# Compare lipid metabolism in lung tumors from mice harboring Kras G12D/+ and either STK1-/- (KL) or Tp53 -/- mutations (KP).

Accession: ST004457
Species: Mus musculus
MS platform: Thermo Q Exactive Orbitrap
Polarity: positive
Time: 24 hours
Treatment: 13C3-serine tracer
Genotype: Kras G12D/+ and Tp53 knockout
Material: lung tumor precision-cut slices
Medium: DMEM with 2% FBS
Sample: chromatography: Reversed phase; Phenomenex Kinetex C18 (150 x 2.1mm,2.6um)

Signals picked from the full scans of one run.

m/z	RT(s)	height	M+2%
369.351	64	1.0e6	-
613.159	86	6.7e5	15
307.083	87	6.3e5	-
608.089	87	1.3e6	4
664.116	88	7.0e5	-
348.070	89	1.5e6	-
345.087	89	1.3e6	-
515.213	90	2.5e6	3
537.194	91	3.3e6	3
630.070	91	7.7e5	-
262.128	92	7.0e5	-
396.009	94	1.4e6	63
350.228	94	1.1e6	-
338.050	94	4.9e6	-
453.967	95	1.4e6	95
340.047	95	1.5e6	-
260.027	95	9.4e5	-
571.881	95	8.1e5	-
370.740	96	9.2e5	-
374.734	97	1.7e6	-
268.104	97	1.3e6	19
271.964	97	1.1e6	-
316.776	97	1.0e6	-
546.613	97	7.5e5	-
376.731	97	7.2e5	-
513.923	97	6.7e5	-
256.821	97	3.5e6	-
432.693	97	2.0e6	-
430.696	97	2.0e6	-
258.817	97	1.6e6	-
490.652	97	1.5e6	-
488.654	97	1.2e6	-
428.699	97	9.7e5	-
550.607	97	7.5e5	-
254.824	98	2.4e6	-
372.737	98	2.0e6	-
314.779	98	1.4e6	-
266.136	98	1.1e6	-
492.649	98	9.0e5	-
312.782	98	8.6e5	-
622.543	98	7.3e5	-
566.581	98	7.2e5	-
434.690	98	1.1e6	-
448.667	98	1.1e6	-
388.711	98	1.1e6	-
548.610	98	9.5e5	-
606.569	98	7.4e5	-
608.566	98	6.6e5	-
310.875	98	6.6e5	-
564.584	99	7.7e5	-
274.791	99	7.3e5	-
562.587	99	6.3e5	-
446.670	99	1.1e6	-
506.626	99	1.1e6	-
278.868	99	9.2e5	-
390.708	99	8.8e5	-
504.628	99	8.6e5	-
272.794	100	1.4e6	-
450.664	100	7.1e5	-
396.782	100	7.1e5	-
360.871	100	6.9e5	-
478.785	100	6.2e5	-
280.151	100	1.9e6	-
420.826	100	1.4e6	-
296.125	100	1.1e6	-
270.797	100	9.6e5	-
500.832	100	7.0e5	-
508.623	100	6.8e5	-
308.878	100	6.5e5	-
418.829	101	1.0e6	-
362.868	101	7.1e5	-
582.835	101	6.3e5	-
274.964	101	2.6e6	-
524.877	101	1.1e6	-
280.865	101	9.0e5	-
584.832	101	7.6e5	-
254.983	102	1.2e6	-
496.929	102	7.6e5	-
502.829	102	8.5e5	-
468.915	103	2.0e6	-
444.871	103	1.7e6	-
326.957	103	1.5e6	-
276.961	103	8.6e5	-
300.012	103	7.5e5	-
381.012	103	6.9e5	-
688.883	103	6.6e5	-
442.874	104	2.0e6	-
384.915	104	1.9e6	-
492.960	104	1.7e6	-
386.912	104	1.3e6	-
550.918	104	1.2e6	-
526.874	104	9.9e5	-
302.912	104	9.8e5	-
632.921	104	8.8e5	-
438.970	104	8.6e5	-
606.880	104	8.3e5	-
518.804	104	6.8e5	-
408.960	104	5.9e6	-
548.921	104	1.8e6	-
402.886	104	9.0e5	-
305.157	104	6.9e5	-
602.976	104	6.3e5	-
466.918	105	3.2e6	-
261.131	105	1.5e6	-
542.848	105	7.8e5	-
491.966	105	6.3e5	-
410.957	105	1.8e6	-
436.800	106	8.0e5	-
490.963	106	5.5e6	-
290.938	106	1.5e6	-
458.848	106	1.1e6	-
574.962	106	1.0e6	-
354.024	106	1.0e6	-
712.927	106	9.3e5	-
627.021	106	8.8e5	-
608.877	106	8.7e5	-
434.803	106	7.2e5	-
624.851	107	7.5e5	-
666.835	107	6.5e5	-
654.969	108	1.9e6	-
426.931	108	1.1e6	-
329.019	108	7.9e5	-
342.931	108	7.5e5	-
299.067	108	7.3e5	-
572.966	108	3.5e6	-
545.018	108	1.9e6	-
482.892	108	1.8e6	-
298.025	108	1.8e6	-
463.015	108	1.7e6	-
282.096	108	1.7e6	-
400.889	108	1.2e6	-
298.069	108	1.0e6	-
670.943	108	9.6e5	-
566.892	108	7.5e5	-
420.053	108	6.8e5	-
276.902	109	2.6e6	-
326.056	109	1.5e6	-
460.845	109	1.3e6	-
484.889	109	1.3e6	-
508.934	109	9.7e5	-
630.924	109	1.4e6	-
736.972	109	1.3e6	-
564.895	109	1.2e6	-
262.925	110	3.2e6	-
397.171	110	2.3e6	-
419.153	110	1.6e6	-
520.973	110	1.0e6	-
277.105	110	9.7e5	-
540.851	110	7.1e5	-
392.105	110	6.3e6	-
408.079	110	2.1e6	-
588.940	110	1.5e6	-
377.106	110	1.3e6	-
265.112	110	1.1e6	-
278.899	110	1.1e6	-
328.035	110	1.0e6	-
646.898	110	8.1e5	-
314.983	111	3.1e6	-
302.074	111	2.7e6	-
622.854	111	7.1e5	-
553.168	111	2.8e6	-
340.072	111	2.0e6	-
619.197	111	1.2e6	-
526.101	111	1.0e6	-
352.004	111	7.5e5	-
597.010	112	5.4e6	-
391.121	112	3.9e6	-
538.198	112	2.8e6	-
424.934	112	2.6e6	-
506.937	112	2.5e6	-
679.013	112	2.2e6	-
313.999	112	7.0e5	-
648.895	112	6.2e5	-
284.009	112	8.5e5	-
363.098	113	1.2e6	-
474.108	113	1.1e6	-
407.095	113	1.0e6	-
473.124	113	8.0e5	-
478.989	113	6.5e5	-
448.143	113	2.4e6	-
598.014	113	8.8e5	-
355.046	113	7.9e5	-
500.992	113	7.6e5	-
421.132	114	8.4e5	-
522.911	114	7.5e5	-
378.069	114	2.8e6	8
694.987	114	9.2e5	-
464.117	114	7.7e5	-
384.077	114	7.7e5	-
440.908	114	7.2e5	-
530.981	116	4.1e6	-
316.027	116	7.1e5	-
612.984	116	1.8e6	-
546.955	117	8.2e5	-
299.089	117	7.4e5	-
356.045	117	6.6e5	-
448.978	117	6.0e6	-
444.098	117	1.5e6	-
464.952	117	1.1e6	-
418.988	118	7.8e5	-
531.002	119	8.0e5	-
366.975	120	4.2e6	-
300.946	121	2.2e6	-
286.970	121	1.3e6	-
284.993	121	8.2e5	-
310.040	122	8.7e5	-
382.949	122	8.8e5	-
311.089	123	1.1e6	-
292.960	126	8.9e5	-
357.131	129	8.9e5	-
356.142	155	6.3e5	-
268.131	156	5.5e6	7
252.157	157	7.1e6	1
274.139	157	2.0e6	-
344.984	161	8.2e5	-
262.982	171	6.2e5	-
334.186	227	8.8e5	-
264.157	229	1.8e6	-
288.154	236	6.4e6	-
304.128	237	1.4e6	-
370.157	237	8.9e5	-
509.356	237	7.2e6	-
303.239	237	7.4e5	-
531.338	241	2.5e6	-
510.359	242	2.0e6	-
287.244	242	2.3e6	-
268.226	242	1.1e6	-
286.237	242	9.6e5	-
296.183	248	7.3e5	-
254.173	248	6.3e5	-
317.189	250	2.3e6	-
278.173	255	8.7e5	-
309.215	256	8.7e5	-
287.233	257	8.0e5	-
336.202	258	1.1e6	-
265.189	259	2.6e6	-
299.162	259	1.2e6	-
302.255	259	8.4e5	-
317.211	261	1.1e6	-
375.214	262	1.2e6	-
335.222	262	1.1e6	-
318.191	263	1.3e6	-
315.264	264	8.7e5	-
457.327	266	6.9e5	-
353.187	267	4.1e6	5
296.162	267	7.4e5	-
280.188	267	5.1e6	-
258.206	267	1.4e6	-
359.290	267	1.2e6	-
411.322	270	2.3e6	3
451.314	270	1.4e6	-
284.162	273	1.0e6	7
310.199	273	8.4e5	-
471.343	273	1.8e6	3
493.325	273	7.0e5	-
734.570	274	8.7e5	-
315.264	277	1.4e6	-
399.199	278	6.4e5	-
465.330	279	4.0e6	3
502.396	279	8.8e5	-
314.232	279	7.0e5	-
485.358	280	2.7e6	4
270.206	281	1.4e6	-
507.340	281	1.1e6	-
292.188	281	6.3e5	-
469.363	282	7.9e5	-
272.222	282	6.0e6	-
310.178	283	1.2e6	7
378.212	286	2.6e6	-
516.412	286	1.7e6	-
495.319	286	8.7e5	-
499.374	287	8.2e5	-
298.178	288	3.2e6	7
271.227	289	2.8e6	-
319.270	289	8.5e5	-
362.217	290	2.3e6	-
437.337	290	8.1e5	-
341.232	292	8.0e5	-
343.259	293	1.6e6	-
452.249	293	1.6e6	-
286.201	293	8.0e5	-
441.332	294	1.3e6	-
463.314	294	1.3e6	-
530.427	295	2.4e6	-
509.335	295	1.2e6	-
673.384	296	7.3e5	21
250.178	296	4.3e6	-
266.152	296	1.3e6	8
295.227	296	1.2e6	-
516.208	297	2.7e6	4
343.188	298	6.0e6	-
365.170	298	7.4e5	-
451.353	298	1.1e6	-
336.201	298	7.0e5	-
704.518	298	6.5e5	-
311.269	301	2.9e6	-
316.248	301	7.5e5	-
452.384	302	8.2e5	-
296.219	302	6.5e5	-
455.348	303	2.8e6	4
477.330	303	2.4e6	4
387.180	303	1.7e6	-
467.384	304	1.8e6	-
383.167	304	1.3e6	-
386.290	304	1.1e6	-
327.264	304	8.2e5	-
507.377	305	9.9e5	-
718.534	305	7.3e5	-
266.173	305	7.8e5	-
512.406	306	8.9e5	-
411.358	306	8.8e5	-
310.235	308	2.9e6	-
586.416	308	6.2e5	-
360.274	310	7.5e5	-
467.294	310	3.1e6	4
469.363	312	3.7e6	4
491.345	312	3.1e6	4
659.405	312	2.5e6	40
481.400	312	2.3e6	-
329.005	312	1.7e6	-
384.333	312	1.5e6	-
521.392	312	1.0e6	-
263.200	312	7.2e5	-
347.267	313	2.2e6	-
313.237	313	1.7e6	-
423.358	313	1.3e6	-
269.175	313	8.5e5	-
327.008	314	1.8e6	-
674.505	314	6.4e5	-
382.295	315	2.1e6	-
400.306	315	5.8e6	3
258.206	315	2.9e6	-
422.287	315	2.9e6	-
280.188	315	1.5e6	-
459.354	315	6.6e5	-
425.373	316	1.9e6	-
465.366	316	1.0e6	-
256.227	316	2.3e6	-
644.458	318	7.3e5	-
425.337	319	9.5e5	-
540.437	321	6.4e5	-
509.392	322	1.0e6	-
437.374	323	2.1e6	5
626.187	323	1.5e6	7
631.142	323	1.0e6	8
399.321	323	6.7e5	-
285.242	324	9.5e5	-
414.321	324	7.4e5	-
406.293	325	1.5e6	-
439.353	325	2.4e6	-
676.523	325	8.3e5	-
433.331	327	1.4e6	5
702.500	328	9.2e5	-
364.284	328	8.5e5	-
383.279	328	6.6e5	-
297.242	332	1.4e6	-
325.201	333	7.1e5	-
453.368	333	3.3e6	4
690.539	333	1.1e6	7
409.342	333	7.8e5	-
344.280	335	3.3e6	2
734.526	335	8.5e5	9
413.337	335	1.8e6	-
319.224	336	7.1e5	-
387.193	337	2.9e6	-
381.251	337	1.6e6	7
690.499	337	1.4e6	8
402.343	337	9.0e5	-
289.179	338	8.9e5	-
279.232	338	2.9e6	-
646.473	338	1.8e6	8
311.126	339	1.6e6	5
685.583	339	1.2e6	9
332.279	340	1.8e6	-
270.315	340	2.8e6	-
734.569	340	2.1e6	9
602.447	340	1.8e6	7
706.537	340	7.1e5	-
411.358	341	1.2e6	-
732.553	341	1.2e6	-
337.235	341	6.9e5	-
271.274	342	2.3e6	-
558.421	343	2.0e6	6
253.216	344	4.0e6	-
288.253	344	2.6e6	-
294.206	344	1.5e6	-
371.326	344	6.8e5	-
293.209	344	5.0e6	5
388.305	344	2.6e6	-
309.182	344	7.8e5	-
514.395	345	1.9e6	5
440.277	345	6.3e5	-
423.358	346	2.2e6	-
445.340	346	6.3e5	-
299.162	346	6.4e5	-
303.232	347	1.0e6	-
470.368	348	2.0e6	4
486.401	348	8.5e5	-
427.353	349	4.7e6	3
327.078	349	1.4e6	-
